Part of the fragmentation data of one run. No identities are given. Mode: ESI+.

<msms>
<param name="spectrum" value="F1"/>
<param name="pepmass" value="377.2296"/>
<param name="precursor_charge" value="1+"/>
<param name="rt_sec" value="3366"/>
<mass_to_charge>74.058 81.107 87.050 135.037 150.886 172.881 184.950 229.093 272.080 290.115 317.138 335.102 335.717 336.189</mass_to_charge>
<h>9 9 9 15 12 11 16 9 11 17 8 39 17 100</h>
</msms>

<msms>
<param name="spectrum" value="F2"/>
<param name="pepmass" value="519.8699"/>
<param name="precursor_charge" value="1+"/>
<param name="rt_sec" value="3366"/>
<mass_to_charge>299.094 300.033 393.915 403.676 426.257 435.448 477.568 477.998 478.511 491.818 493.948 495.382 495.772 496.187</mass_to_charge>
<h>48 45 18 14 12 13 100 91 17 18 22 49 82 30</h>
</msms>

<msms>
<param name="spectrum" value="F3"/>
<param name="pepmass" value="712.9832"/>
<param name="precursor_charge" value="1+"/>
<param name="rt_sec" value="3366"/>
<mass_to_charge>353.688 381.678 396.852 423.895 438.717 465.821 466.145 480.867 507.938 511.743 512.114 539.748 575.964 603.009</mass_to_charge>
<h>35 78 20 86 28 49 19 43 100 22 21 18 40 39</h>
</msms>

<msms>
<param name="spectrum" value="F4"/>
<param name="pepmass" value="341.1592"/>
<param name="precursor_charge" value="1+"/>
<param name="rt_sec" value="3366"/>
<mass_to_charge>56.996 72.980 73.993 83.004 85.035 86.022 91.026 92.055 95.132 99.086 100.077 111.021 147.183 325.895</mass_to_charge>
<h>27 92 49 11 17 10 100 40 17 96 46 9 9 22</h>
</msms>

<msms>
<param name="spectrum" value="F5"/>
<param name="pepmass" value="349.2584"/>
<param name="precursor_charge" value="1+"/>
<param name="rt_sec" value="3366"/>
<mass_to_charge>56.961 80.947 85.029 121.128 147.107 148.939 163.053 213.063 228.925 289.132 293.052 302.945 331.224 332.347</mass_to_charge>
<h>34 9 8 7 100 25 15 17 63 16 8 8 10 11</h>
</msms>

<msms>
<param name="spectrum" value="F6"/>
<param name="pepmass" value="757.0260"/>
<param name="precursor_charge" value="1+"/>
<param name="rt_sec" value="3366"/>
<mass_to_charge>354.660 355.707 383.762 398.671 399.716 425.686 426.017 440.940 468.130 482.684 509.829 524.858 551.946 583.901</mass_to_charge>
<h>23 56 41 21 36 23 46 22 27 20 60 71 100 24</h>
</msms>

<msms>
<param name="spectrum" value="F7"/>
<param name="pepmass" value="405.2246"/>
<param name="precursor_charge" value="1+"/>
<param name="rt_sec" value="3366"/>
<mass_to_charge>71.014 91.059 148.927 223.186 223.964 226.120 227.109 228.197 239.947 241.071 297.190 298.037 302.127 362.938</mass_to_charge>
<h>74 27 100 27 34 31 52 31 37 36 29 46 41 34</h>
</msms>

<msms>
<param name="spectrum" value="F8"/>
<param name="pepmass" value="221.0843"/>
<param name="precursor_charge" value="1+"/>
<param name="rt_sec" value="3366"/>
<mass_to_charge>57.073 73.014 73.951 75.028 91.015 92.064 93.076 95.081 109.101 121.101 148.917 177.149 181.215 208.978</mass_to_charge>
<h>10 27 4 8 30 5 17 5 5 6 100 11 4 11</h>
</msms>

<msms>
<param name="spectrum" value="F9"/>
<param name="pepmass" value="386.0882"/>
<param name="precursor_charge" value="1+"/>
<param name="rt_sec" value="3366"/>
<mass_to_charge>73.058 74.011 148.977 167.083 221.094 222.050 225.028 226.083 227.026 238.955 240.076 296.096 300.041 357.772</mass_to_charge>
<h>7 7 11 9 11 17 34 37 8 9 15 7 11 100</h>
</msms>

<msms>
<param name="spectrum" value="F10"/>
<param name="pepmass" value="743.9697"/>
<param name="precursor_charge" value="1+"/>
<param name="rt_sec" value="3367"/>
<mass_to_charge>356.722 412.708 427.749 454.754 469.691 483.958 496.831 511.862 525.805 536.962 538.910 620.866 701.866 743.970</mass_to_charge>
<h>15 57 28 62 38 17 64 84 20 16 96 100 16 69</h>
</msms>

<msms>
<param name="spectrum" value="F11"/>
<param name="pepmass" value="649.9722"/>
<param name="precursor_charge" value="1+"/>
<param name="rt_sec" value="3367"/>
<mass_to_charge>423.802 438.692 442.024 465.756 466.082 480.940 508.046 522.840 540.028 549.872 550.261 567.937 581.994 582.328</mass_to_charge>
<h>49 16 13 27 14 30 100 56 19 72 41 16 18 14</h>
</msms>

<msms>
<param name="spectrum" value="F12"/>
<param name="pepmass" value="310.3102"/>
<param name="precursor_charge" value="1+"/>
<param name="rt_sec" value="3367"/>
<mass_to_charge>56.942 58.929 59.912 69.086 81.071 83.102 97.005 101.049 111.085 122.914 135.067 149.027 265.138 293.200</mass_to_charge>
<h>33 60 13 26 18 32 28 100 19 36 30 24 22 25</h>
</msms>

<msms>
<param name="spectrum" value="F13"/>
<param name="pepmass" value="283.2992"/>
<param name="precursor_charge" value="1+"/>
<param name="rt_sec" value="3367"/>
<mass_to_charge>54.906 56.982 88.051 142.005</mass_to_charge>
<h>11 4 39 100</h>
</msms>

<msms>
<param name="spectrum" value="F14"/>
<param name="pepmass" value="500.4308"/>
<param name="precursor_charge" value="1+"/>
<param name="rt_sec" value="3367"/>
<mass_to_charge>55.990 58.988 71.019 73.935 102.129 110.971 139.069 185.121 203.123 444.226 458.003 458.512</mass_to_charge>
<h>3 4 3 100 6 2 2 3 10 2 3 3</h>
</msms>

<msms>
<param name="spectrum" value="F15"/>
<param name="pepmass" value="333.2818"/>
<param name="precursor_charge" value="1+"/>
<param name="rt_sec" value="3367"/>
<mass_to_charge>56.967 71.017 95.047 97.031 109.090 119.134 121.044 123.007 133.037 148.916 163.030 164.980 196.990 291.124</mass_to_charge>
<h>33 38 29 57 20 37 41 22 40 22 31 22 100 41</h>
</msms>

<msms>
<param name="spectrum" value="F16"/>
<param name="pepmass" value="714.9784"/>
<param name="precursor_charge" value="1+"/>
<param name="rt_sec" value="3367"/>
<mass_to_charge>355.941 383.982 398.771 425.802 440.888 467.884 482.771 483.093 509.931 541.944 562.934 577.988 590.928 604.917</mass_to_charge>
<h>24 26 27 93 22 65 20 17 100 27 18 69 18 32</h>
</msms>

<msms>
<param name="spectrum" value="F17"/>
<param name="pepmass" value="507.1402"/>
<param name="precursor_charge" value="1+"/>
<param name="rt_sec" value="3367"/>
<mass_to_charge>123.053 123.860 353.253 353.666 354.090 367.833 382.020 395.872 411.020 417.878 423.848 465.959 479.964 490.158</mass_to_charge>
<h>100 12 11 55 41 11 30 12 12 12 57 17 25 11</h>
</msms>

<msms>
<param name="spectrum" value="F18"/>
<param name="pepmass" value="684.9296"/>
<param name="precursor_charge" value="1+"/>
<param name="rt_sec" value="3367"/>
<mass_to_charge>90.939 238.997 355.096 355.922 358.859 359.167 359.958 428.819 429.988 476.935 510.790 518.732 552.973 620.985</mass_to_charge>
<h>36 36 47 58 55 36 100 48 46 42 41 65 41 42</h>
</msms>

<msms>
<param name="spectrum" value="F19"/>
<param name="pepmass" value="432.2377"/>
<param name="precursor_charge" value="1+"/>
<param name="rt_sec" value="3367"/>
<mass_to_charge>74.036 91.080 98.989 119.129 132.973 134.994 149.032 166.011 208.978 360.859 361.778 372.133 378.464 396.247</mass_to_charge>
<h>18 11 12 100 8 33 6 4 5 6 8 5 4 5</h>
</msms>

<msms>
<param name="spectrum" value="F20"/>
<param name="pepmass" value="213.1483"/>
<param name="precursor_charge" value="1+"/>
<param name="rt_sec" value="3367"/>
<mass_to_charge>54.946 56.974 68.977 80.958 82.963 97.055 98.944 109.078 111.089 121.134 126.006 129.084 157.001 185.118</mass_to_charge>
<h>63 92 100 21 36 40 54 24 45 21 40 21 44 23</h>
</msms>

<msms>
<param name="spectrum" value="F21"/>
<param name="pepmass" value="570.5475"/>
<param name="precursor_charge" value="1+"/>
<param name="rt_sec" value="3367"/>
<mass_to_charge>66.999 68.980 70.997 81.064 82.993 85.061 89.069 95.088 109.098 135.151 149.180 225.245 272.291 552.455</mass_to_charge>
<h>27 33 43 43 37 25 22 100 33 50 23 80 42 20</h>
</msms>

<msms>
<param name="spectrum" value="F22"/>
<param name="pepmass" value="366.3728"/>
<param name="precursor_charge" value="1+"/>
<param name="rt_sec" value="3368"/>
<mass_to_charge>56.949 58.911 68.979 83.098 95.092 97.020 101.122 111.036 114.065 142.104 149.104 157.073 348.308 349.315</mass_to_charge>
<h>100 50 27 38 27 29 92 46 37 28 57 33 29 44</h>
</msms>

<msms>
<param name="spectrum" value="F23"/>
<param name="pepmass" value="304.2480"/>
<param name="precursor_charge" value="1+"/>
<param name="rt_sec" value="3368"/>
<mass_to_charge>68.978 81.022 88.045 95.040 99.000 112.967 134.983 199.122 215.111 247.977 258.126 276.197 286.242 287.086</mass_to_charge>
<h>100 15 10 14 17 49 12 15 12 11 12 10 14 11</h>
</msms>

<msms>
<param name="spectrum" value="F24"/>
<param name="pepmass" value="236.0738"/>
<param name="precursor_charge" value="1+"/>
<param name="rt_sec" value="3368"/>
<mass_to_charge>56.963 58.022 77.017 95.119 102.049 104.141 133.029 134.954 140.988 179.125 180.113 207.988 218.049 219.029</mass_to_charge>
<h>45 18 8 31 11 6 6 6 59 10 45 6 6 100</h>
</msms>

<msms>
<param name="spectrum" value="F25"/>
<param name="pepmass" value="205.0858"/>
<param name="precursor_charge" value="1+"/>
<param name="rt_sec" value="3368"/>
<mass_to_charge>115.056 119.144 120.120 124.014 132.849 136.082 145.966 148.951 149.953 159.973 164.060 177.901 187.999 191.098</mass_to_charge>
<h>24 37 38 24 33 29 20 34 100 40 33 62 54 27</h>
</msms>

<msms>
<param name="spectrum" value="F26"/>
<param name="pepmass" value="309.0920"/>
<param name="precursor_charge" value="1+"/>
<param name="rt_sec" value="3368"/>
<mass_to_charge>56.958 58.974 69.042 97.099 109.095 111.105 113.023 116.896 122.990 151.039 212.983 248.997 280.979 291.285</mass_to_charge>
<h>15 100 3 5 6 4 4 7 68 3 10 7 3 9</h>
</msms>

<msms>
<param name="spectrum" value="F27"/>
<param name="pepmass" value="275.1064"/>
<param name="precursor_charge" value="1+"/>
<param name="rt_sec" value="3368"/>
<mass_to_charge>57.020 95.019 105.059 107.054 109.074 121.138 135.105 149.107 187.083 197.119 201.060 217.161 233.033 257.316</mass_to_charge>
<h>9 7 100 9 8 7 8 8 9 42 12 8 13 7</h>
</msms>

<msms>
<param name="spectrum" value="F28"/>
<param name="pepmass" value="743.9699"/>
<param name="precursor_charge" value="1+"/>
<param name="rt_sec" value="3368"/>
<mass_to_charge>184.010 286.189 414.774 428.851 429.684 430.012 456.745 471.892 498.694 512.962 513.859 540.930 541.319 622.848</mass_to_charge>
<h>21 71 26 15 20 15 43 24 38 15 44 55 28 100</h>
</msms>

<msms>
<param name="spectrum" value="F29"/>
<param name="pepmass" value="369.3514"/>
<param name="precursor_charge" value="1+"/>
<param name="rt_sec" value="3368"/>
<mass_to_charge>56.979 71.047 73.019 91.086 101.014 111.074 129.027 147.057 149.059 167.011 284.962 301.118 355.058 357.730</mass_to_charge>
<h>15 21 38 33 48 85 100 43 13 10 55 13 26 44</h>
</msms>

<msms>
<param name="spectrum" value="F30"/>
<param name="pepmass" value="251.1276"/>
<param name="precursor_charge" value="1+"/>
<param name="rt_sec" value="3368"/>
<mass_to_charge>58.946 81.111 95.035 97.000 98.970 105.066 120.112 149.038 153.103 163.005 175.049 195.105 215.153 233.125</mass_to_charge>
<h>100 3 11 4 25 4 12 25 9 5 4 5 3 10</h>
</msms>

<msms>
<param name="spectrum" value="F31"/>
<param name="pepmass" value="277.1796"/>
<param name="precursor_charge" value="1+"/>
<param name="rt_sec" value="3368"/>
<mass_to_charge>57.019 57.979 90.962 160.072 176.006 180.140 190.129 205.074 217.260 217.904 220.959 222.186 234.871 236.163</mass_to_charge>
<h>74 27 15 24 40 16 16 24 15 20 23 38 15 100</h>
</msms>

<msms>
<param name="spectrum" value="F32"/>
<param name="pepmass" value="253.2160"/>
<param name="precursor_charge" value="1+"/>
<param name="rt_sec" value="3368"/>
<mass_to_charge>57.001 69.038 83.065 94.979 96.972 98.919 109.118 141.036 151.007 179.083 197.047 211.025 224.983 235.044</mass_to_charge>
<h>77 40 27 40 22 87 26 71 24 33 100 24 28 26</h>
</msms>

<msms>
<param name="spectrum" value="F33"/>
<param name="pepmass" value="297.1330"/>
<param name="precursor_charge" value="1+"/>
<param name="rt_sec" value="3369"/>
<mass_to_charge>54.978 56.972 69.026 70.954 72.981 81.048 91.001 95.010 224.980 226.071 227.090 229.057 281.053 283.047</mass_to_charge>
<h>22 29 13 10 31 16 19 10 45 27 100 14 11 21</h>
</msms>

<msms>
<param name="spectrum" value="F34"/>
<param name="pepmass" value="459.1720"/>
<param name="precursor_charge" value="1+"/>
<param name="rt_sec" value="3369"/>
<mass_to_charge>73.053 149.054 150.026 159.028 166.902 167.966 221.093 222.160 224.986 225.977 239.069 240.038 298.819 300.103</mass_to_charge>
<h>31 45 20 21 29 26 36 30 100 55 65 26 27 53</h>
</msms>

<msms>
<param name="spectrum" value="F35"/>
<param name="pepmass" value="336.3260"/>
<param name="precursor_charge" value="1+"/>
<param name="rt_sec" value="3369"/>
<mass_to_charge>56.964 66.953 69.070 81.014 83.040 95.103 100.140 109.116 111.034 114.071 121.137 123.090 317.908 319.314</mass_to_charge>
<h>37 37 39 46 29 74 39 62 34 32 37 59 30 100</h>
</msms>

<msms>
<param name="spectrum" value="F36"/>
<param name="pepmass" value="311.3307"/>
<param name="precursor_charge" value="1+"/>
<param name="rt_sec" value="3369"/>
<mass_to_charge>57.017 69.017 71.032 73.061 82.995 91.048 97.023 111.008 209.056 221.050 225.030 227.000 239.113 251.011</mass_to_charge>
<h>8 4 4 20 5 22 4 3 3 74 46 6 100 3</h>
</msms>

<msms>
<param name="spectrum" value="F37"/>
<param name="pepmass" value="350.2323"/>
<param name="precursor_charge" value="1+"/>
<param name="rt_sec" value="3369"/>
<mass_to_charge>56.977 99.083 133.019 147.009 148.040 163.927 170.916 206.096 229.852 234.181 248.004 252.126 290.015 294.124</mass_to_charge>
<h>23 42 24 41 30 30 32 55 20 39 18 57 22 100</h>
</msms>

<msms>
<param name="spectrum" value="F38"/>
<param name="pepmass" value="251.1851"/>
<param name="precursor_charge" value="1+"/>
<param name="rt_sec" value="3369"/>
<mass_to_charge>56.934 58.981 59.916 101.092 107.116 121.081 140.001 148.856 149.853 192.126 196.066 210.112 234.132 235.117</mass_to_charge>
<h>68 67 14 24 13 11 15 12 25 21 49 13 66 100</h>
</msms>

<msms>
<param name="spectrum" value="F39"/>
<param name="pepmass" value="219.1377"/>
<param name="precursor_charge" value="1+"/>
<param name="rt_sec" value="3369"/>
<mass_to_charge>54.995 83.057 100.040 101.006 111.036 112.063 124.057 128.962 130.001 155.037 156.043 158.958 172.117 174.088</mass_to_charge>
<h>7 6 100 8 16 15 3 5 6 5 26 4 4 11</h>
</msms>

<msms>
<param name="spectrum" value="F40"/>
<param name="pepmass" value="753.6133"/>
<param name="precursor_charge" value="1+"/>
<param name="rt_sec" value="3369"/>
<mass_to_charge>86.062 184.082 185.063 186.051 383.188 570.421 610.647</mass_to_charge>
<h>4 100 29 13 2 2 3</h>
</msms>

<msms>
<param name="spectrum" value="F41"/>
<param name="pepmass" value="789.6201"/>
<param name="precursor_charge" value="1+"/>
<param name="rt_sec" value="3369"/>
<mass_to_charge>125.031 184.138 185.093 185.963 789.619</mass_to_charge>
<h>2 100 20 4 12</h>
</msms>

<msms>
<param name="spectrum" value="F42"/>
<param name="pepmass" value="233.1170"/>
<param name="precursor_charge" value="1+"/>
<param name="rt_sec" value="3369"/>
<mass_to_charge>56.988 58.968 74.003 95.053 121.102 135.105 149.048 175.057 177.004 178.118 187.169 191.102 215.088 218.061</mass_to_charge>
<h>100 25 18 24 33 20 16 14 47 30 17 15 34 14</h>
</msms>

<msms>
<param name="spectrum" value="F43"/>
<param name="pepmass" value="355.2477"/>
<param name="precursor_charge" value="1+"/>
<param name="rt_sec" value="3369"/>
<mass_to_charge>56.953 71.003 72.957 73.996 90.930 92.029 94.934 160.974 248.877 250.227 269.001 270.061 284.978 285.900</mass_to_charge>
<h>21 10 65 18 57 8 8 15 9 9 15 16 31 100</h>
</msms>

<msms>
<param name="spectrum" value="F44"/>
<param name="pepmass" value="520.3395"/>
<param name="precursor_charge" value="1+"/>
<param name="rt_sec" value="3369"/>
<mass_to_charge>85.114 102.069 148.958 158.969 161.176 184.050 221.199 239.965 264.112 298.970 300.246 383.236 416.018 502.306</mass_to_charge>
<h>6 20 6 8 7 100 6 4 8 16 7 7 8 12</h>
</msms>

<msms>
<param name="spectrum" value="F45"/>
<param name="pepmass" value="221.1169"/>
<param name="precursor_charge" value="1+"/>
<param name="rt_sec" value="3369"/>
<mass_to_charge>57.007 73.017 74.023 74.991 86.962 91.118 92.078 95.011 96.114 137.033 137.981 161.851 166.149 180.073</mass_to_charge>
<h>10 89 51 7 7 100 64 6 6 6 5 6 11 14</h>
</msms>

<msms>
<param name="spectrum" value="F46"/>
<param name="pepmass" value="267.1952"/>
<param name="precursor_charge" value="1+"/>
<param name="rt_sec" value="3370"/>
<mass_to_charge>55.000 56.942 58.035 59.034 68.960 71.082 97.075 105.041 109.130 111.050 135.989 152.121 186.126 226.093</mass_to_charge>
<h>33 100 29 20 26 17 26 20 33 16 24 15 14 36</h>
</msms>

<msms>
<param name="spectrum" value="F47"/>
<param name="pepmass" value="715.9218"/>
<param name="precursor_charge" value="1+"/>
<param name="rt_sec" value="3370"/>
<mass_to_charge>356.732 384.878 399.843 400.750 426.828 441.809 468.825 483.672 510.912 514.855 542.831 578.895 591.968 606.082</mass_to_charge>
<h>45 72 31 29 100 42 81 27 98 41 35 63 31 45</h>
</msms>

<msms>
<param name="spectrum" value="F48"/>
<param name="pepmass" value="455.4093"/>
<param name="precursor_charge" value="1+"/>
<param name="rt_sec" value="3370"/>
<mass_to_charge>56.936 71.049 111.104 167.074 231.126 317.069 355.650 357.784 371.685 385.854 386.155 399.317 413.485 437.437</mass_to_charge>
<h>47 23 26 29 100 26 23 59 23 53 38 22 28 36</h>
</msms>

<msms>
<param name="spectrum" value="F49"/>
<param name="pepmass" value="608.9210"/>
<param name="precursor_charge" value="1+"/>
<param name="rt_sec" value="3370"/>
<mass_to_charge>72.959 91.035 148.954 221.057 224.871 239.066 285.040 298.984 299.339 355.124 355.870 371.043 415.023 418.861</mass_to_charge>
<h>6 9 5 19 3 16 19 14 5 100 3 3 6 5</h>
</msms>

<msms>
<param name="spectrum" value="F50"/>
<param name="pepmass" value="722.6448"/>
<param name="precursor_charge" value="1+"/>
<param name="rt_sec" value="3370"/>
<mass_to_charge>73.999 85.016 146.877 300.919 326.396 361.197 443.652 467.707 551.931 576.356 576.699 598.460 598.936 666.339</mass_to_charge>
<h>100 7 24 4 5 5 4 5 5 8 17 47 23 5</h>
</msms>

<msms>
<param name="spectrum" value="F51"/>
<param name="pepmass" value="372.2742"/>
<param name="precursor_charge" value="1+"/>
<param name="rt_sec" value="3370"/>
<mass_to_charge>56.897 73.005 74.006 91.005 101.042 111.017 112.113 129.042 129.959 147.052 285.036 285.989 301.975 356.138</mass_to_charge>
<h>19 64 28 52 42 64 27 100 31 40 33 100 27 41</h>
</msms>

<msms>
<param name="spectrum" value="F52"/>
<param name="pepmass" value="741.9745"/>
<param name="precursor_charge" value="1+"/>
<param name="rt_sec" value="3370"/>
<mass_to_charge>382.931 397.865 410.708 425.897 452.952 467.750 494.875 509.744 510.067 523.952 536.740 537.073 576.771 618.926</mass_to_charge>
<h>12 23 26 25 33 28 45 28 37 19 47 53 30 100</h>
</msms>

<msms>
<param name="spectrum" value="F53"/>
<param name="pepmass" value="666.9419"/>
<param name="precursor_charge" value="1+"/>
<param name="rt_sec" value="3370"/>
<mass_to_charge>135.106 147.148 243.126 369.351 416.938 431.526 458.962 487.750 500.763 514.825 515.767 529.775 542.902 624.879</mass_to_charge>
<h>9 8 6 100 8 6 8 9 20 7 22 7 17 23</h>
</msms>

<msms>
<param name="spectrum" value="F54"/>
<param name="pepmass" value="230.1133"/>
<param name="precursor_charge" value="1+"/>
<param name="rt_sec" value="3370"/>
<mass_to_charge>56.931 69.064 69.971 100.057 101.127 113.061 113.996 115.102 148.153 156.038 169.957 183.994 202.188 212.211</mass_to_charge>
<h>27 25 24 65 60 37 51 24 30 43 25 100 54 31</h>
</msms>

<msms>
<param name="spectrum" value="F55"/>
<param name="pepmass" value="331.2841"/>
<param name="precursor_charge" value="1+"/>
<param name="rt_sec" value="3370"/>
<mass_to_charge>56.967 68.982 71.004 81.056 85.024 91.057 95.084 97.090 99.036 109.106 137.096 148.951 229.047 270.964</mass_to_charge>
<h>25 15 21 13 15 16 21 10 100 12 10 17 13 10</h>
</msms>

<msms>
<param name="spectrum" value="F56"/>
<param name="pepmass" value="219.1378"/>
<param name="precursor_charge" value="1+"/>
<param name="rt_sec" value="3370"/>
<mass_to_charge>77.005 77.985 95.067 96.022 105.064 106.064 140.925 141.943 158.961 159.827 177.785 178.094 204.043 205.050</mass_to_charge>
<h>16 18 100 74 18 12 24 30 10 15 25 18 6 8</h>
</msms>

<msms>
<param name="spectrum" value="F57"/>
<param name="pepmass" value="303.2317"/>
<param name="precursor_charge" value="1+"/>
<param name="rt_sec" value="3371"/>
<mass_to_charge>56.932 81.106 94.986 99.058 106.979 109.019 121.069 123.076 132.981 135.173 149.015 162.993 201.215 257.110</mass_to_charge>
<h>53 61 64 67 52 39 63 51 39 69 53 47 49 100</h>
</msms>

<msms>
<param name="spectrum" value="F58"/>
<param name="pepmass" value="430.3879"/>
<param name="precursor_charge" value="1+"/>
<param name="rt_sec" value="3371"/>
<mass_to_charge>71.029 72.980 98.986 139.163 165.068 166.037 203.052 204.073 205.180 206.140 358.734 359.149 359.881 374.739</mass_to_charge>
<h>34 36 19 22 73 45 24 44 32 24 38 23 100 32</h>
</msms>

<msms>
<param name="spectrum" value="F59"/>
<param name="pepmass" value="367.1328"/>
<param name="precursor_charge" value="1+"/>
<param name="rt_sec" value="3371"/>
<mass_to_charge>59.020 73.956 86.930 101.048 197.047 197.983 213.145 306.266 308.166 311.211 325.719 333.223 340.304 353.773</mass_to_charge>
<h>13 6 8 100 50 54 6 6 8 6 5 10 7 29</h>
</msms>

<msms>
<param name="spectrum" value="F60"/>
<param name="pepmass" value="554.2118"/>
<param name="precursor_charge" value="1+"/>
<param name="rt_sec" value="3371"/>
<mass_to_charge>222.972 240.993 355.095 357.123 357.666 358.066 385.090 385.758 426.703 427.756 468.783 469.896 511.805 512.227</mass_to_charge>
<h>13 9 10 8 21 11 8 100 19 77 8 41 22 5</h>
</msms>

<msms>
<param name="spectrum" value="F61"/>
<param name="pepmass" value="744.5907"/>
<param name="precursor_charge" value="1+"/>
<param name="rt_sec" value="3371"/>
<mass_to_charge>183.998 385.744 413.448 427.985 429.085 484.871 512.759 540.031 579.816 603.577 621.906 644.269 692.903 703.052</mass_to_charge>
<h>100 4 4 4 3 5 12 15 5 15 10 4 4 3</h>
</msms>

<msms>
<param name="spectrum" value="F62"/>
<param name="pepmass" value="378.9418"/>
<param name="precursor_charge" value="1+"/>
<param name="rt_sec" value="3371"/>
<mass_to_charge>123.092 149.097 232.036 249.962 259.939 273.197 290.844 308.857 332.902 336.089 336.726 337.141 350.797 355.054</mass_to_charge>
<h>30 43 100 85 34 37 75 99 40 31 92 72 51 35</h>
</msms>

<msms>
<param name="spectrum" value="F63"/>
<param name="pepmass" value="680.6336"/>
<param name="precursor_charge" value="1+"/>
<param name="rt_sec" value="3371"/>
<mass_to_charge>388.871 430.841 436.232 472.897 495.132 495.511 515.092 529.906 551.327 556.971 607.179 607.561 662.490 663.414</mass_to_charge>
<h>32 18 19 40 29 47 25 58 100 81 45 43 19 62</h>
</msms>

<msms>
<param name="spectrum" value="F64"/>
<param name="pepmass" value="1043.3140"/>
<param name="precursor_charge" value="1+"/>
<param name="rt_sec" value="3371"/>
<mass_to_charge>355.885 356.674 384.469 399.814 426.441 426.843 441.769 467.746 468.935 483.768 522.763 525.901 552.957 758.195</mass_to_charge>
<h>15 39 27 21 17 43 16 24 74 16 17 20 100 16</h>
</msms>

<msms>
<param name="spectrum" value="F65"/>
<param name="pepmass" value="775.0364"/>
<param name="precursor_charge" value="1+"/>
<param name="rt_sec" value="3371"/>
<mass_to_charge>314.268 315.360 383.668 398.661 467.650 467.971 509.919 513.807 541.968 551.977 577.855 590.888 605.181 714.942</mass_to_charge>
<h>28 62 30 16 21 19 100 42 47 18 25 19 21 24</h>
</msms>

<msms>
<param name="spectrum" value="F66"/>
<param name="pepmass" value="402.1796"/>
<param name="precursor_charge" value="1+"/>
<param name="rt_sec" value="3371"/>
<mass_to_charge>99.061 100.075 149.030 171.098 221.104 222.111 224.975 225.976 239.033 240.062 294.967 296.082 299.834 314.073</mass_to_charge>
<h>100 42 20 16 32 42 71 85 37 45 18 70 23 21</h>
</msms>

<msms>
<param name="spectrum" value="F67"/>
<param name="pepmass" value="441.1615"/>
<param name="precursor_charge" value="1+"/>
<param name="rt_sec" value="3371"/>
<mass_to_charge>99.061 110.955 127.140 158.972 180.926 339.399 352.156 356.922 369.854 370.944 380.777 381.237 398.351 398.765</mass_to_charge>
<h>100 3 5 4 3 3 41 14 2 10 3 5 2 6</h>
</msms>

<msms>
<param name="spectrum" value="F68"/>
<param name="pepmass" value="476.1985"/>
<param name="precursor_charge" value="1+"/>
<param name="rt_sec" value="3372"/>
<mass_to_charge>142.042 148.966 221.007 221.986 225.039 226.088 227.024 228.116 239.059 240.093 241.082 298.104 300.133 371.987</mass_to_charge>
<h>100 59 47 53 37 53 40 54 41 52 41 40 36 72</h>
</msms>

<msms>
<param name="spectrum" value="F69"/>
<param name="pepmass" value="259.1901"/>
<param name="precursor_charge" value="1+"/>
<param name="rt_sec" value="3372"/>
<mass_to_charge>54.942 95.103 99.135 101.065 110.976 121.105 123.010 133.167 134.972 147.140 175.124 189.150 217.062 241.198</mass_to_charge>
<h>41 27 29 26 38 33 100 30 28 45 36 25 33 31</h>
</msms>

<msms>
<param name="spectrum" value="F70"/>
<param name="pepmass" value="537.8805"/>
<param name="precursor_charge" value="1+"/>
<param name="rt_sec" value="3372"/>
<mass_to_charge>148.968 281.036 299.090 299.845 300.977 355.779 383.758 411.761 416.998 453.667 454.069 477.813 495.729 496.126</mass_to_charge>
<h>16 17 50 12 60 22 52 100 42 18 11 14 21 13</h>
</msms>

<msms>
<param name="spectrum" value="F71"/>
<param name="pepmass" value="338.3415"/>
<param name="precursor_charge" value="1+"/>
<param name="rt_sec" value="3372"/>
<mass_to_charge>56.931 83.061 97.118 100.121 109.082 111.132 123.036 147.006 149.134 164.891 213.095 221.070 227.088 249.210</mass_to_charge>
<h>100 40 34 38 24 38 24 22 28 32 23 25 32 72</h>
</msms>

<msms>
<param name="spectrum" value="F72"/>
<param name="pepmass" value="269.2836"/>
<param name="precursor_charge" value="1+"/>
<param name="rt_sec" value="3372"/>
<mass_to_charge>54.943 56.940 69.009 70.930 80.954 83.024 97.057 99.108 125.126 152.910 184.997 195.083 213.066 241.082</mass_to_charge>
<h>31 9 6 4 6 6 4 100 4 3 3 3 5 3</h>
</msms>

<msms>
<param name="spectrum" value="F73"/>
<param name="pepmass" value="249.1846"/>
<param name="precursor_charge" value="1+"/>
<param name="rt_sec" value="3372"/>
<mass_to_charge>56.965 81.032 99.031 104.991 118.967 122.980 137.101 160.963 162.077 190.055 194.120 204.044 208.181 231.902</mass_to_charge>
<h>100 49 30 34 22 20 21 35 41 28 70 39 25 43</h>
</msms>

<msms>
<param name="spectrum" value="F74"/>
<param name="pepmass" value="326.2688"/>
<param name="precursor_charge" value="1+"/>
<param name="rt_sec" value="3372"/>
<mass_to_charge>57.004 58.953 70.973 83.065 85.050 87.945 89.013 97.112 117.155 121.025 164.960 182.976 241.964 266.110</mass_to_charge>
<h>6 25 9 5 8 16 6 4 7 9 5 12 100 4</h>
</msms>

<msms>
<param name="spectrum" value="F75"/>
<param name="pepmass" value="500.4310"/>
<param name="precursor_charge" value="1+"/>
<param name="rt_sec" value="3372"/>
<mass_to_charge>58.984 73.961 75.081 121.123 203.110 265.209 272.910 345.303 359.799 381.242 412.950 413.795 466.181 483.534</mass_to_charge>
<h>8 100 14 11 13 11 7 9 7 13 12 7 8 12</h>
</msms>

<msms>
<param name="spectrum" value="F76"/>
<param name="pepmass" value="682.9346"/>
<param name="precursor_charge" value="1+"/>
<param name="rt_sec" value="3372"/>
<mass_to_charge>73.010 91.045 148.986 221.050 225.015 239.016 285.075 299.045 341.005 355.038 359.058 429.135 552.012 619.943</mass_to_charge>
<h>22 13 18 18 16 34 22 15 29 65 100 86 16 25</h>
</msms>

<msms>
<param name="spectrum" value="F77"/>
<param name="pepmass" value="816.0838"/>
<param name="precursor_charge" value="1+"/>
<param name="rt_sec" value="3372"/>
<mass_to_charge>109.018 184.102 184.825 328.051 355.099 384.779 424.783 451.376 497.130 525.744 550.958 710.085 752.170 756.125</mass_to_charge>
<h>6 100 6 8 6 7 13 6 7 8 18 8 6 14</h>
</msms>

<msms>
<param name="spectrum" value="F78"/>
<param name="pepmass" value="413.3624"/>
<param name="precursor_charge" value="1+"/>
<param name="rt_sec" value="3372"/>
<mass_to_charge>56.998 71.061 85.024 111.062 129.021 203.125 291.129 301.112 355.902 357.968 371.895 385.679 386.098 395.221</mass_to_charge>
<h>51 44 32 46 41 32 37 47 37 100 37 50 38 33</h>
</msms>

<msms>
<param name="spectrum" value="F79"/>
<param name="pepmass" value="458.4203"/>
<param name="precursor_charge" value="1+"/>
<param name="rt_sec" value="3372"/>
<mass_to_charge>87.999 102.104 127.134 180.906 185.191 198.915 203.079 239.005 308.280 356.775 399.399 411.875 416.107 440.261</mass_to_charge>
<h>26 19 100 40 26 38 97 23 58 44 28 19 26 24</h>
</msms>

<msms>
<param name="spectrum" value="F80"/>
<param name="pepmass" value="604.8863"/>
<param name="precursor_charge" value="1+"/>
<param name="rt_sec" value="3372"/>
<mass_to_charge>264.212 358.769 401.808 414.406 414.861 428.825 429.928 456.673 457.134 471.835 499.086 513.878 516.887 540.939</mass_to_charge>
<h>29 27 31 38 100 35 47 56 26 69 36 49 28 24</h>
</msms>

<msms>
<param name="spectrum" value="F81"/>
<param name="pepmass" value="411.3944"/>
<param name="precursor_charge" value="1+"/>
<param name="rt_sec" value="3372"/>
<mass_to_charge>71.100 74.064 81.004 95.086 230.994 282.894 327.100 351.209 354.683 356.068 369.022 375.050 383.365 383.774</mass_to_charge>
<h>15 100 20 18 26 11 64 13 17 60 32 12 11 33</h>
</msms>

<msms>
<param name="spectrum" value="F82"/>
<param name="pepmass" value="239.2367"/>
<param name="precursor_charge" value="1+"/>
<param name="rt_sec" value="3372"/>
<mass_to_charge>44.915 57.058 69.009 73.009 81.098 88.951 90.927 95.043 97.071 104.982 108.970 122.995 133.050 221.068</mass_to_charge>
<h>22 28 8 47 11 21 49 17 7 22 7 8 14 100</h>
</msms>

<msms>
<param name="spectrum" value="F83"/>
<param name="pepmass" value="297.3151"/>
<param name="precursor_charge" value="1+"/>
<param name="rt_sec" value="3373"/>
<mass_to_charge>56.931 68.976 73.075 81.078 82.965 90.987 92.977 97.064 111.078 225.044 225.909 227.023 229.067 283.009</mass_to_charge>
<h>25 13 27 15 13 27 10 8 11 35 10 100 15 9</h>
</msms>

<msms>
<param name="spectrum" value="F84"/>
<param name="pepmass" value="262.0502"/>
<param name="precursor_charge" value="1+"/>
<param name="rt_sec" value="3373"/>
<mass_to_charge>56.949 99.006 104.065 114.926 133.012 149.120 158.985 159.904 177.962 189.916 214.076 218.055 244.205 245.006</mass_to_charge>
<h>25 46 10 21 23 16 15 85 100 15 20 14 28 27</h>
</msms>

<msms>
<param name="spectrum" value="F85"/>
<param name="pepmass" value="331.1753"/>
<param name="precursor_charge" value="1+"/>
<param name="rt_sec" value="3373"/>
<mass_to_charge>56.971 71.026 72.977 83.059 85.083 91.101 98.966 108.090 148.812 149.138 176.962 242.181 271.091 313.131</mass_to_charge>
<h>18 15 6 11 7 7 100 13 5 6 10 6 9 11</h>
</msms>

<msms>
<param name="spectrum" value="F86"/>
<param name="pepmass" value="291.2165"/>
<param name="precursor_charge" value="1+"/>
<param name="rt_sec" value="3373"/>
<mass_to_charge>57.040 58.929 81.037 95.044 105.047 109.126 121.056 146.980 149.031 150.945 196.974 213.152 249.073 273.027</mass_to_charge>
<h>11 7 6 10 21 6 100 5 5 4 34 13 4 6</h>
</msms>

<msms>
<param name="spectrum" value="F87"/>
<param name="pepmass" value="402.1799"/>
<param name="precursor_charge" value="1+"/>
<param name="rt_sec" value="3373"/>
<mass_to_charge>71.018 73.906 123.052 148.941 193.099 225.975 227.025 227.981 239.995 241.221 242.130 298.104 302.095 363.158</mass_to_charge>
<h>57 30 32 53 31 61 100 90 33 45 31 82 30 55</h>
</msms>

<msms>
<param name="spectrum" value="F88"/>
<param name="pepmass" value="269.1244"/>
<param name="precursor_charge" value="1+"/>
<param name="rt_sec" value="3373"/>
<mass_to_charge>54.991 56.993 69.029 70.963 81.018 83.094 85.028 95.100 97.035 99.037 125.001 152.956 209.195 213.095</mass_to_charge>
<h>31 11 6 4 6 6 5 2 7 100 4 2 4 6</h>
</msms>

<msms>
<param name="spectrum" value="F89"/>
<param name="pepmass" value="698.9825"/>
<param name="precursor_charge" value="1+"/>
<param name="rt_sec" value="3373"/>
<mass_to_charge>148.972 166.998 221.098 222.042 225.012 239.002 240.123 295.188 296.063 299.065 369.204 370.101 556.950 635.149</mass_to_charge>
<h>44 36 71 61 100 95 45 37 52 81 40 56 32 63</h>
</msms>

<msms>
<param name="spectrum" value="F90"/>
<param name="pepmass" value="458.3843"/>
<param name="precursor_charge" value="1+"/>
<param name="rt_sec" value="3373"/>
<mass_to_charge>74.100 102.071 127.164 139.006 147.011 181.029 185.058 203.164 273.253 308.267 310.855 357.700 372.219 376.666</mass_to_charge>
<h>19 15 100 14 12 25 13 46 13 34 17 13 14 11</h>
</msms>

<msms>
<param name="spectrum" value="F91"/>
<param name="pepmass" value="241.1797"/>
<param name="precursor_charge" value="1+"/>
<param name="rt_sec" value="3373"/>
<mass_to_charge>54.972 56.973 69.024 71.014 81.105 83.071 94.971 97.044 105.004 111.003 157.098 185.158 213.150 223.182</mass_to_charge>
<h>60 100 47 28 21 43 43 27 26 28 26 36 22 50</h>
</msms>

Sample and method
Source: Homo sapiens
Instrument: Orbitrap Eclipse
Preparation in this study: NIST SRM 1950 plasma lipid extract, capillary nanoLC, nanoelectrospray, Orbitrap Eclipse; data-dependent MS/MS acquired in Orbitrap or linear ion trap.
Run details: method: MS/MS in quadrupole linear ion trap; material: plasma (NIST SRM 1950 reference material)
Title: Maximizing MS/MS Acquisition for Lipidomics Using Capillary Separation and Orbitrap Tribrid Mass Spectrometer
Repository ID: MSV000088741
